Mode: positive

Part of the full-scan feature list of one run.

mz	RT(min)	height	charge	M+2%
156.989	8.08	2.3e1	-	-
365.233	8.08	1.6e1	-	-
409.759	8.08	1.0e1	-	-
211.432	8.08	1.0e1	2	-
111.955	8.08	5.4e0	-	-
110.978	8.11	2.8e1	-	-
133.977	8.11	2.1e1	-	-
126.968	8.11	2.1e1	-	-
304.863	8.11	1.7e1	-	-
135.977	8.11	1.6e1	-	-
299.869	8.11	1.6e1	-	-
163.968	8.11	5.1e0	-	-
257.854	8.13	1.7e1	-	-
112.963	8.13	1.2e1	-	-
103.961	8.13	1.2e1	-	-
110.014	8.13	5.5e0	-	-
226.872	8.13	4.6e0	-	-
313.908	8.15	1.6e1	-	-
228.198	8.15	1.5e1	-	-
260.852	8.15	1.4e1	-	-
101.073	8.16	8.9e0	-	-
337.843	8.16	8.1e0	-	-
100.614	8.16	7.8e0	-	-
101.441	8.16	6.1e0	-	-
149.033	8.16	3.0e0	-	-
187.930	8.18	3.0e1	-	-
223.994	8.18	1.8e1	-	-
102.016	8.18	1.0e1	-	-
520.690	8.18	4.1e0	-	-
184.928	8.20	1.6e1	-	-
102.970	8.20	1.1e1	-	-
179.070	8.20	1.0e1	-	-
118.968	8.20	1.0e1	-	-
449.769	8.20	8.1e0	-	-
116.973	8.21	1.9e1	-	-
313.903	8.21	1.4e1	-	-
149.937	8.21	1.2e1	-	-
236.947	8.21	8.1e0	-	-
202.426	8.21	7.1e0	-	-
100.212	8.21	5.1e0	-	-
